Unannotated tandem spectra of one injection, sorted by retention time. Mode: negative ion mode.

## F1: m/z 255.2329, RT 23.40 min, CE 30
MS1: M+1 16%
255.2043 3
255.2329 100

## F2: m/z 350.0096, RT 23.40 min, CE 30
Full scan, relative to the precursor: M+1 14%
59.0140 43
78.0446 20
121.0292 100
326.1743 17

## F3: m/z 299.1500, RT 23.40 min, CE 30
59.0140 100
198.0910 34
217.0018 42
217.2149 29

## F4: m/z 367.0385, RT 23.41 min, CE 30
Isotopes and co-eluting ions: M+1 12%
63.0454 7
117.8927 7
118.8932 8
121.0293 100
141.0170 11
203.0324 58
284.2701 12

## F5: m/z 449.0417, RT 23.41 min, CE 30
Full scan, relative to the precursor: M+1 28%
121.0301 56
141.0176 46
203.0332 100
389.2577 22

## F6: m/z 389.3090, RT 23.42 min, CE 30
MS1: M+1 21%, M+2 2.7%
59.0139 100
61.9883 2
143.9915 3

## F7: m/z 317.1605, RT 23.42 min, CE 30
59.0138 100
134.0060 20
146.9661 20
234.9762 18
235.9745 36

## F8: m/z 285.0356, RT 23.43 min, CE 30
59.0138 21
121.0294 100
141.0168 7
169.9404 5
203.0320 38

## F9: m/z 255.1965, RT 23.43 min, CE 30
255.2330 100

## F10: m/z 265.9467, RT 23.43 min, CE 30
121.0299 100
170.0025 60
190.2284 70
219.1028 62

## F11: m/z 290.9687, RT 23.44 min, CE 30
59.0140 8
61.9883 100
127.0010 7
141.0175 4
184.9554 4
241.7830 4

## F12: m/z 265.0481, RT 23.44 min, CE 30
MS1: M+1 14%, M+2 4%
77.3384 11
121.0293 100
135.1899 9
161.8994 10

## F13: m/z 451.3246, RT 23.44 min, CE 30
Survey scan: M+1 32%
61.9882 8
110.9253 7
111.9436 7
121.0294 100
146.9673 7
172.8993 7
196.1717 8
206.0065 11
229.0241 7
277.1185 7

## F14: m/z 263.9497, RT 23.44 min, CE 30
65.1804 94
107.9314 99
120.2884 100

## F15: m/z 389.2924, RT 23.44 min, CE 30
59.0138 100
61.9883 2
143.9915 3

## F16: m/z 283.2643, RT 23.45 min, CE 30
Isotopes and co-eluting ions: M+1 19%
283.1831 1
283.2643 100
283.3469 1

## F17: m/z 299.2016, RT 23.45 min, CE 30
59.0139 60
121.0300 28
217.0041 73
299.2025 100

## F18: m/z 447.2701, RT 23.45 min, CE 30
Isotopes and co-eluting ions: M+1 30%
51.0731 27
59.0140 31
61.9879 31
119.9472 39
141.0171 54
225.0045 26
235.8779 26
283.2635 64
365.2661 100

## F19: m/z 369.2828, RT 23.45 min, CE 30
59.0139 66
61.9883 33
76.0178 18
99.0090 27
141.0182 26
153.1808 17
354.1175 18
369.2828 100

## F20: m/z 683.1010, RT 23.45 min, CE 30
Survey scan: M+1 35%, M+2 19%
120.6902 80
134.7564 90
176.4397 98
450.7753 87
607.0233 100

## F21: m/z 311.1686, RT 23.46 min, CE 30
58.0604 34
59.0143 39
83.0253 51
103.9153 38
223.2072 81
231.0272 37
267.1973 56
311.1698 100

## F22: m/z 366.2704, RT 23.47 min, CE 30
61.9883 20
119.9470 72
121.0296 100
122.8470 13
143.9928 16
203.0329 54
284.2684 55

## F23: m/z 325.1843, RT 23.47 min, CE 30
61.4366 20
89.3022 20
103.4267 21
110.3634 24
126.0554 21
142.6464 20
325.1860 100

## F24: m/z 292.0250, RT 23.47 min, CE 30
59.0140 62
61.9883 100
193.1610 34
248.2024 71

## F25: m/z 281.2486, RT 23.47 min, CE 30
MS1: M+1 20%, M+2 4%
116.9724 5
281.2487 100

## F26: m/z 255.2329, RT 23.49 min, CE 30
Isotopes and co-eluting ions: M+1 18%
255.1619 1
255.2330 100
255.2869 1
255.3040 1

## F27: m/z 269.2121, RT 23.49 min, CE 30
59.0140 17
269.2129 100

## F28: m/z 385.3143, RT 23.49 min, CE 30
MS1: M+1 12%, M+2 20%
184.5119 43
200.5621 43
267.8861 42
369.2819 100
385.3138 88

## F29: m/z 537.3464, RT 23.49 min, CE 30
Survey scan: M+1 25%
59.0139 100
72.0645 38
141.0167 70
183.1784 45
273.7026 38
297.9781 40
401.9719 40
477.3250 87

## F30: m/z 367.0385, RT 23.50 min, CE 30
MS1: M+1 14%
121.0296 100
141.0173 11
203.0318 50
284.2693 25
308.9730 14

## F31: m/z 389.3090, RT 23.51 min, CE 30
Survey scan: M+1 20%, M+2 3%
59.0139 100
61.9882 2
143.9913 3

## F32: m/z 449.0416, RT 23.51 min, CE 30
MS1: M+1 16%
121.0296 55
141.0171 19
203.0334 100
309.2516 16
435.4706 16

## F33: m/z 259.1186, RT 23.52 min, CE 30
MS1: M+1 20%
69.9959 26
87.0084 30
121.0295 100
219.0132 26
259.1205 56

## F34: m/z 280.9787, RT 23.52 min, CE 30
116.9723 100
184.8549 23
227.0307 21

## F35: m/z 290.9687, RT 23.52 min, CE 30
56.8976 3
59.0139 7
61.9883 100
127.0012 8
141.0173 6

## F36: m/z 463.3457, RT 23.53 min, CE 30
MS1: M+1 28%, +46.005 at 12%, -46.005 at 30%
59.0138 26
196.1937 14
216.8989 11
239.9925 12
241.7355 13
283.2632 100
332.1018 10
403.3041 12

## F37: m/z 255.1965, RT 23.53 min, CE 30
255.2329 100

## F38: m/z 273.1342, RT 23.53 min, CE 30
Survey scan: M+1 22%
57.9739 72
74.9369 70
90.9723 69
138.1846 66
249.8733 77
273.1315 100

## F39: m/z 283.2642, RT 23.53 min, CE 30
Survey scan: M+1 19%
283.1832 1
283.2643 100
283.3469 1

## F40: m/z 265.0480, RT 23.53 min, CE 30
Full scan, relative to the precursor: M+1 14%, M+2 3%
60.5730 9
68.2446 9
89.4496 10
99.3065 12
99.6305 9
110.4239 9
121.0295 100
227.4389 13

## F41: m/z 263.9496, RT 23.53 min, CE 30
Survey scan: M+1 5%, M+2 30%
58.2473 86
102.5304 91
106.2156 82
117.4755 80
152.5719 88
191.3507 95
203.9295 100

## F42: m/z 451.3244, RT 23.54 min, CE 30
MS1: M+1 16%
51.9639 6
61.9884 14
121.0294 100
126.9125 7
146.9661 15
179.8315 6
212.9963 7
316.0205 7
354.3766 8

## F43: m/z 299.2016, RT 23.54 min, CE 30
59.0139 40
110.0735 12
131.9072 12
217.0047 41
235.9820 13
299.2004 100

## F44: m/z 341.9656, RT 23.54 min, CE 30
68.9958 18
111.4532 17
112.9856 100
161.1638 16

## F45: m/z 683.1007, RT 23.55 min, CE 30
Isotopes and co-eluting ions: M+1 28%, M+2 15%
165.4419 94
282.1720 97
399.6755 100
406.6172 92
412.3379 96

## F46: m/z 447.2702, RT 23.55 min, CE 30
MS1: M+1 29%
59.0138 38
68.9654 27
70.1042 30
119.9475 48
127.9216 29
141.0174 44
283.2657 100
365.2664 82
405.2830 25

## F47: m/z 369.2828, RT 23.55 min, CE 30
59.0139 41
61.9884 26
99.0087 27
146.9658 22
206.0079 14
209.8932 16
227.9733 18
287.9955 16
346.8311 16
369.2815 100

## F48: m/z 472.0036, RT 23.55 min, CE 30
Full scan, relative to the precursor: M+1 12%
59.0139 32
61.9883 39
143.9914 100
203.2105 20

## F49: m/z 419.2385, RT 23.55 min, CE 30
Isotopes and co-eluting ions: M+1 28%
59.0138 94
76.9896 43
141.0170 56
181.2137 40
255.2331 100
337.2379 64

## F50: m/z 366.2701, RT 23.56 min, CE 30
59.0625 15
61.9038 18
62.0288 17
119.9474 72
121.0295 100
203.0331 66
284.2671 76

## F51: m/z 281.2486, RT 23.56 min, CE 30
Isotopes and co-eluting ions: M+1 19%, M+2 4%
116.9724 6
281.2487 100

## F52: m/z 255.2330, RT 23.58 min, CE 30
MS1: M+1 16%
255.1620 1
255.2041 3
255.2330 100
255.2877 1
255.3031 1

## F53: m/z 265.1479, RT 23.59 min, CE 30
61.7538 13
118.0782 15
121.0295 100
265.1494 44

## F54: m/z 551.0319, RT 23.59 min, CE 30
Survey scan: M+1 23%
85.9115 18
92.0519 17
141.0169 100
213.2450 22
286.8621 16
522.1647 18

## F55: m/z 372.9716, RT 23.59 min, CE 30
59.0138 38
61.9883 100
127.0010 47
141.0163 28
143.9910 25

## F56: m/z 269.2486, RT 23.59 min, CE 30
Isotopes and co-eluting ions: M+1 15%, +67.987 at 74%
200.3503 9
269.2494 100

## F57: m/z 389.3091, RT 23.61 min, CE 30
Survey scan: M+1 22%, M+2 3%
59.0139 100
61.9884 1
143.9914 4

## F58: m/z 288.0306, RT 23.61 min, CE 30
59.0138 100
61.9883 2
185.9621 4
203.9729 11
227.9732 16
228.9806 4

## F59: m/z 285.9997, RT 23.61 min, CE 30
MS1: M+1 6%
59.0138 100
121.0294 16
122.0330 21

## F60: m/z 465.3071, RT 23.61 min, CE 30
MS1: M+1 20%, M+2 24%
59.0139 100
120.0171 17
271.1009 14
319.7646 14
321.9697 18
405.2884 46

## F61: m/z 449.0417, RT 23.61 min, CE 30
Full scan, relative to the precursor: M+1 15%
92.8627 20
121.0297 100
141.0171 25
160.8981 19
191.2278 18
203.0321 95

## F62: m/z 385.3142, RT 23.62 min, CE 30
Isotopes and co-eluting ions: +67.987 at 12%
59.0138 64
87.2481 36
90.2294 45
95.3827 37
101.1922 40
108.7653 38
369.2827 100
385.3154 74

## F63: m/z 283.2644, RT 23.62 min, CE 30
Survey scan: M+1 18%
283.2643 100
283.3295 1
283.3469 1

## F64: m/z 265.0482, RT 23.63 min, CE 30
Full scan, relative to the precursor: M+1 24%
52.6392 10
55.2646 9
58.5336 10
81.6917 9
115.3524 9
121.0292 100
143.4722 10

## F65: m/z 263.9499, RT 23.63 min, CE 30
53.9637 100
57.3264 86
58.7774 91
59.0138 98
67.3157 93
87.0593 89

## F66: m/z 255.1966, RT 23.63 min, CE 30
255.2040 3
255.2330 100

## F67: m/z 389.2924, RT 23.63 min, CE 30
59.0139 100
61.9883 1
143.9917 5

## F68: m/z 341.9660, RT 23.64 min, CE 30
59.0136 13
68.9957 21
112.9855 100
119.9478 19
245.1201 13

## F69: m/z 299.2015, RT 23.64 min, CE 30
53.0760 15
59.0140 47
75.9941 13
121.0299 20
186.1683 14
217.0047 39
239.1582 21
299.2025 100

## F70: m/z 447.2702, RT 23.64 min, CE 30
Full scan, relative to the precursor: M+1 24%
61.9886 30
78.9102 34
92.8667 33
118.9691 33
119.9469 83
141.0172 68
283.2650 100
365.2663 67

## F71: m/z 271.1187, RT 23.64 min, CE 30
58.2625 57
66.9786 57
77.4689 48
82.3732 52
126.7079 60
151.5237 51
171.6388 57
271.1207 100

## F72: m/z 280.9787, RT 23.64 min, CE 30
116.9625 18
116.9718 100

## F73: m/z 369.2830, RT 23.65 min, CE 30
53.9077 22
59.0140 79
61.9884 48
73.9967 21
99.0086 45
108.1416 24
141.0176 36
176.0859 23
355.3007 26
369.2847 100

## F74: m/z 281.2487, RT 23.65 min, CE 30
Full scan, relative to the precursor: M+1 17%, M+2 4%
116.9723 6
281.2486 100

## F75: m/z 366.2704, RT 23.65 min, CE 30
61.9884 28
119.9466 66
121.0295 100
143.9916 15
203.0334 60
284.2680 94
308.9651 17
342.0107 14

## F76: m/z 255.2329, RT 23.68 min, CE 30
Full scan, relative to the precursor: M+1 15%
255.1617 1
255.2045 3
255.2330 100
255.2870 1
255.3036 1

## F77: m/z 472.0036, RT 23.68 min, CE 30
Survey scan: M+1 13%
61.9883 21
143.9911 100
244.0238 16

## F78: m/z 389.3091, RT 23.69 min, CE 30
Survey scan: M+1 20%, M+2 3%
59.0139 100
61.9883 2
143.9913 4

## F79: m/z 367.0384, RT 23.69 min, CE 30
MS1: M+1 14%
60.9882 10
121.0295 100
121.9445 10
203.0327 65
234.9443 9
284.2657 19
308.0570 8

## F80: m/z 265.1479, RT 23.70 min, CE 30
65.5981 8
121.0295 100
127.3819 9
132.2586 8
133.2006 9
137.4395 11
231.9736 9
265.1475 35

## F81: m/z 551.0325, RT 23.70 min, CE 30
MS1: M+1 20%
141.0168 100
206.8442 21
238.8002 18
282.1376 19

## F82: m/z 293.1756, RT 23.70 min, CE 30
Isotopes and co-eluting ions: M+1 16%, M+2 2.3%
61.9886 24
192.1176 20
193.1594 100
208.0736 22
221.1565 13
249.1843 54
293.1776 55

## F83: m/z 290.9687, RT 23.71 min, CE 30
59.0138 10
61.9883 100
90.0014 4
127.0010 7
141.0167 4
141.9327 4
184.9536 6
210.8152 3
278.7043 4

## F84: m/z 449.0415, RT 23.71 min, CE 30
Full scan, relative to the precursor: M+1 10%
64.9930 11
86.0255 11
121.0296 49
141.0170 32
203.0326 100
233.9275 12

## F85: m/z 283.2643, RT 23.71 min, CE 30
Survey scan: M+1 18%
283.2643 100
283.3467 1

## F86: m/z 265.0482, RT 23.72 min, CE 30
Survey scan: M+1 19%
63.1723 11
116.2910 11
121.0296 100

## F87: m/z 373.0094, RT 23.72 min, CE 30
55.9093 17
59.0141 31
61.9882 100
127.0019 36
141.0170 25
143.9918 40

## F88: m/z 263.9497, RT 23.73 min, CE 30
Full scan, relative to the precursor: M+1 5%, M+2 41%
51.1465 100
60.6495 77
90.4526 81
165.0199 96
222.9271 97

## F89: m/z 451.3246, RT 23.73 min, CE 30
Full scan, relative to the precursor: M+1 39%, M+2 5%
61.9884 11
121.0294 100
141.0176 7
146.9670 8
203.0063 6
399.8819 6

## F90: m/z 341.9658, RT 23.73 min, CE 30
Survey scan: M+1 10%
61.9884 21
68.9958 21
81.0169 12
112.9856 100
119.9472 14
258.9114 15
322.7418 15

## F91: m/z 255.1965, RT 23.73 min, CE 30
255.2330 100

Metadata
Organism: Caenorhabditis elegans
Instrument: Thermo Orbitrap ID-X Tribrid
Preparation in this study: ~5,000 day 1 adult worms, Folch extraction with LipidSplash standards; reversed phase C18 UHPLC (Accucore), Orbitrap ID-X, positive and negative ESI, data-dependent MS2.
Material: whole worms (day 1 adults)
Time: day 1 adult
Genotype: osm-8(dr170) mutant
Method: negative mode lipidomics, C18
Medium: NGM plates with OP50, 51 mM NaCl
Project: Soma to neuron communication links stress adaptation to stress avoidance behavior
